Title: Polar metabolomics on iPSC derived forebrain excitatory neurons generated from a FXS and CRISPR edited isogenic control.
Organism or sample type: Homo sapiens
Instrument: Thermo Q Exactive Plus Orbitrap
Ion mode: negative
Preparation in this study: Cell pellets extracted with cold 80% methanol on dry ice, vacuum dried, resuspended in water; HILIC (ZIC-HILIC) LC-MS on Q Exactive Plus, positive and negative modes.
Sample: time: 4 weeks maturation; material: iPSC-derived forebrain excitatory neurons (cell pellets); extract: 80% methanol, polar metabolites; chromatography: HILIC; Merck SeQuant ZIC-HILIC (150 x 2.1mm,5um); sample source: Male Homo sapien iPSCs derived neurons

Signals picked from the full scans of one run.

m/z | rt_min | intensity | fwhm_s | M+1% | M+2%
221.068 | 2.57 | 5.2e4 | 4 | - | -
153.066 | 2.57 | 5.0e4 | 7 | - | -
256.120 | 2.57 | 4.0e4 | 35 | - | -
321.122 | 2.57 | 3.8e4 | 4 | - | -
240.108 | 2.57 | 3.4e4 | 3 | - | -
226.891 | 2.59 | 2.0e5 | 13 | - | -
118.861 | 2.59 | 7.1e4 | 9 | - | -
88.039 | 2.59 | 6.7e4 | 46 | - | -
299.114 | 2.60 | 7.8e4 | 13 | - | -
117.020 | 2.62 | 1.8e5 | 6 | - | -
153.041 | 2.62 | 8.0e4 | 14 | - | -
90.970 | 2.62 | 5.2e4 | 39 | - | -
137.023 | 2.62 | 5.1e4 | 10 | - | -
118.945 | 2.62 | 4.2e4 | 6 | - | -
716.524 | 2.62 | 3.9e4 | 7 | - | -
123.044 | 2.64 | 1.8e5 | 27 | - | -
127.075 | 2.64 | 6.9e4 | 32 | - | -
96.968 | 2.64 | 6.8e4 | 25 | - | -
135.049 | 2.64 | 5.9e4 | 7 | - | -
420.069 | 2.67 | 1.2e5 | 48 | - | -
217.084 | 2.67 | 6.3e4 | 7 | - | -
215.105 | 2.67 | 5.0e4 | 14 | - | -
111.044 | 2.67 | 4.8e4 | 16 | - | -
216.052 | 2.67 | 4.4e4 | 6 | - | -
248.115 | 2.67 | 3.8e4 | 6 | - | -
153.091 | 2.67 | 3.4e4 | 6 | - | -
211.061 | 2.69 | 6.2e4 | 16 | - | -
176.065 | 2.69 | 4.7e4 | 7 | - | -
179.011 | 2.71 | 8.9e4 | 10 | - | -
168.049 | 2.71 | 6.7e4 | 25 | - | -
192.077 | 2.71 | 6.4e4 | 13 | - | -
848.603 | 2.71 | 5.6e4 | 9 | - | -
84.044 | 2.71 | 5.5e4 | 9 | - | -
182.029 | 2.71 | 4.9e4 | 12 | - | -
80.915 | 2.71 | 4.5e4 | 12 | - | -
265.011 | 2.71 | 4.5e4 | 10 | - | -
166.050 | 2.71 | 4.2e4 | 7 | - | -
107.049 | 2.74 | 6.3e4 | 29 | - | -
92.974 | 2.74 | 4.3e4 | 9 | - | -
95.979 | 2.74 | 4.2e4 | 13 | - | -
205.092 | 2.76 | 7.1e4 | 33 | - | -
144.945 | 2.76 | 5.8e4 | 9 | - | -
231.100 | 2.76 | 5.7e4 | 78 | - | -
106.980 | 2.76 | 4.4e4 | 7 | - | -
117.020 | 2.79 | 2.2e5 | 9 | - | -
104.974 | 2.79 | 1.2e5 | 16 | - | -
126.055 | 2.79 | 4.1e4 | 9 | - | -
371.060 | 2.79 | 3.4e4 | 13 | 18 | -
336.132 | 2.79 | 4.0e4 | 26 | - | -
106.036 | 2.81 | 9.9e4 | 35 | - | -
100.998 | 2.81 | 8.9e4 | 32 | - | -
131.070 | 2.81 | 6.1e4 | 29 | - | -
72.992 | 2.81 | 5.9e4 | 25 | - | -
167.107 | 2.81 | 5.1e4 | 23 | - | -
399.127 | 2.83 | 1.4e5 | 20 | 10 | -
372.108 | 2.83 | 4.9e4 | 19 | - | -
78.958 | 2.83 | 4.8e4 | 17 | - | -
117.019 | 2.86 | 2.4e5 | 4 | - | -
192.066 | 2.86 | 7.1e4 | 39 | - | -
186.041 | 2.86 | 6.1e4 | 13 | - | -
127.014 | 2.86 | 5.0e4 | 12 | - | -
220.101 | 2.86 | 3.5e4 | 7 | - | -
164.065 | 2.88 | 6.9e4 | 49 | - | -
233.940 | 2.88 | 6.2e4 | 12 | - | -
265.148 | 2.88 | 5.2e4 | 45 | - | -
175.098 | 2.88 | 4.1e4 | 12 | - | -
71.012 | 2.91 | 5.6e4 | 23 | - | -
199.133 | 2.91 | 4.1e4 | 9 | - | -
147.075 | 2.91 | 4.0e4 | 13 | - | -
115.039 | 2.96 | 1.5e5 | 32 | - | -
143.070 | 2.96 | 1.0e5 | 117 | - | -
182.963 | 2.96 | 7.3e4 | 137 | - | -
139.006 | 2.96 | 6.3e4 | 26 | - | -
165.018 | 2.96 | 6.3e4 | 32 | - | -
146.965 | 2.96 | 4.6e4 | 12 | - | -
85.039 | 2.96 | 4.5e4 | 7 | - | -
109.051 | 2.96 | 4.3e4 | 7 | - | -
79.956 | 2.96 | 4.2e4 | 10 | - | -
235.937 | 2.96 | 4.1e4 | 13 | - | -
194.104 | 2.98 | 2.1e5 | 17 | - | -
122.054 | 2.98 | 9.0e4 | 90 | - | -
100.003 | 2.98 | 8.7e4 | 19 | - | -
106.044 | 2.98 | 8.4e4 | 12 | - | -
96.044 | 2.98 | 6.9e4 | 29 | - | -
116.034 | 2.98 | 6.9e4 | 29 | - | -
125.071 | 2.98 | 5.7e4 | 20 | - | -
72.008 | 2.98 | 5.3e4 | 13 | - | -
93.027 | 2.98 | 5.1e4 | 10 | - | -
124.059 | 2.98 | 4.7e4 | 6 | - | -
163.069 | 2.98 | 4.7e4 | 26 | - | -
93.019 | 2.98 | 4.5e4 | 13 | - | -
107.031 | 2.98 | 4.4e4 | 13 | - | -
126.055 | 2.98 | 4.2e4 | 9 | - | -
101.060 | 3.00 | 1.9e5 | 327 | - | -
216.052 | 3.00 | 6.0e4 | 17 | - | -
163.112 | 3.00 | 5.9e4 | 43 | - | -
180.015 | 3.00 | 5.4e4 | 13 | - | -
206.046 | 3.00 | 5.1e4 | 25 | - | -
175.098 | 3.00 | 4.5e4 | 6 | - | -
151.070 | 3.03 | 6.6e4 | 33 | - | -
145.059 | 3.03 | 4.4e4 | 16 | - | -
132.048 | 3.05 | 8.9e4 | 17 | - | -
226.109 | 3.05 | 8.0e4 | 20 | - | -
141.020 | 3.05 | 7.6e4 | 7 | - | -
186.067 | 3.05 | 6.9e4 | 17 | - | -
164.057 | 3.05 | 6.4e4 | 13 | - | -
110.071 | 3.05 | 5.6e4 | 19 | - | -
176.065 | 3.05 | 5.5e4 | 10 | - | -
192.990 | 3.05 | 5.4e4 | 19 | - | -
168.077 | 3.05 | 5.3e4 | 12 | - | -
242.068 | 3.05 | 4.7e4 | 36 | - | -
140.071 | 3.05 | 3.8e4 | 6 | - | -
117.020 | 3.08 | 2.4e5 | 15 | - | -
215.068 | 3.08 | 6.5e4 | 41 | - | -
124.014 | 3.08 | 5.6e4 | 19 | - | -
209.045 | 3.08 | 5.6e4 | 17 | - | -
217.108 | 3.08 | 5.1e4 | 29 | - | -
123.038 | 3.08 | 4.5e4 | 28 | - | -
94.040 | 3.10 | 1.3e5 | 66 | - | -
123.066 | 3.10 | 9.7e4 | 62 | - | -
126.030 | 3.10 | 7.3e4 | 23 | - | -
178.072 | 3.10 | 7.0e4 | 22 | - | -
119.048 | 3.10 | 6.8e4 | 30 | - | -
188.082 | 3.10 | 6.6e4 | 19 | - | -
176.093 | 3.10 | 6.5e4 | 59 | - | -
148.070 | 3.10 | 6.2e4 | 26 | - | -
76.987 | 3.10 | 6.0e4 | 10 | - | -
160.087 | 3.10 | 5.6e4 | 30 | - | -
107.039 | 3.10 | 5.3e4 | 6 | - | -
174.030 | 3.10 | 5.0e4 | 17 | - | -
93.027 | 3.10 | 4.8e4 | 7 | - | -
221.068 | 3.10 | 4.2e4 | 13 | - | -
211.081 | 3.10 | 4.1e4 | 13 | - | -
260.115 | 3.10 | 3.9e4 | 7 | - | -
279.112 | 3.10 | 3.7e4 | 9 | - | -
133.991 | 3.15 | 6.3e4 | 17 | - | -
97.065 | 3.17 | 1.3e5 | 26 | - | -
103.998 | 3.17 | 5.3e4 | 9 | - | -
137.939 | 3.17 | 5.1e4 | 28 | - | -
126.929 | 3.20 | 9.2e4 | 6 | - | -
122.024 | 3.20 | 8.3e4 | 33 | - | -
139.014 | 3.20 | 6.5e4 | 22 | - | -
201.041 | 3.20 | 5.5e4 | 29 | - | -
175.025 | 3.20 | 4.8e4 | 14 | - | -
185.154 | 3.20 | 4.6e4 | 6 | - | -
134.894 | 3.20 | 4.5e4 | 10 | - | -
235.083 | 3.20 | 3.6e4 | 4 | - | -
152.082 | 3.22 | 5.8e4 | 26 | - | -
168.049 | 3.22 | 5.8e4 | 13 | - | -
178.081 | 3.22 | 3.6e4 | 6 | - | -
192.077 | 3.22 | 3.4e4 | 6 | - | -
79.956 | 3.25 | 1.1e5 | 20 | - | -
126.888 | 3.25 | 7.5e4 | 7 | - | -
280.132 | 3.25 | 4.1e4 | 6 | - | -
126.930 | 3.27 | 2.5e5 | 6 | - | -
176.020 | 3.27 | 7.1e4 | 12 | - | -
211.081 | 3.27 | 5.2e4 | 6 | - | -
127.075 | 3.27 | 4.8e4 | 6 | - | -
192.088 | 3.27 | 4.5e4 | 6 | - | -
298.142 | 3.27 | 3.9e4 | 4 | - | -
82.942 | 3.29 | 1.4e5 | 10 | - | -
352.041 | 3.29 | 6.5e4 | 16 | - | -
124.039 | 3.29 | 5.2e4 | 23 | - | -
194.056 | 3.29 | 5.0e4 | 6 | - | -
83.948 | 3.32 | 2.5e5 | 13 | - | -
72.942 | 3.32 | 9.9e4 | 10 | - | -
128.979 | 3.32 | 9.4e4 | 12 | - | -
215.057 | 3.32 | 7.1e4 | 46 | - | -
82.969 | 3.32 | 6.6e4 | 9 | - | -
375.031 | 3.32 | 6.3e4 | 14 | - | -
128.917 | 3.32 | 6.2e4 | 6 | - | -
178.073 | 3.32 | 5.7e4 | 6 | - | -
192.077 | 3.32 | 5.5e4 | 6 | - | -
170.081 | 3.32 | 5.4e4 | 9 | - | -
276.100 | 3.32 | 5.2e4 | 13 | - | -
224.023 | 3.32 | 4.0e4 | 4 | - | -
336.133 | 3.32 | 3.4e4 | 4 | - | -
311.114 | 3.32 | 3.3e4 | 4 | - | -
106.980 | 3.34 | 1.0e5 | 32 | - | -
160.070 | 3.34 | 9.5e4 | 97 | - | -
70.945 | 3.34 | 7.7e4 | 10 | - | -
208.062 | 3.34 | 6.7e4 | 26 | - | -
96.968 | 3.34 | 5.7e4 | 14 | - | -
221.068 | 3.34 | 4.9e4 | 7 | - | -
99.055 | 3.34 | 4.7e4 | 16 | - | -
233.068 | 3.34 | 4.2e4 | 7 | - | -
291.111 | 3.34 | 4.1e4 | 6 | - | -
128.927 | 3.37 | 1.9e5 | 7 | - | -
152.985 | 3.37 | 6.8e4 | 7 | - | -
185.118 | 3.37 | 4.1e4 | 6 | - | -
171.030 | 3.39 | 5.5e4 | 6 | - | -
270.111 | 3.39 | 4.9e4 | 9 | - | -
256.095 | 3.39 | 4.5e4 | 7 | - | -
126.931 | 3.41 | 2.0e5 | 6 | - | -
186.113 | 3.41 | 1.7e5 | 27 | - | -
72.992 | 3.41 | 1.1e5 | 32 | - | -
245.079 | 3.41 | 4.4e4 | 7 | - | -
292.132 | 3.41 | 3.6e4 | 25 | - | -
166.061 | 3.44 | 2.2e5 | 134 | - | -
113.034 | 3.44 | 1.9e5 | 69 | - | -
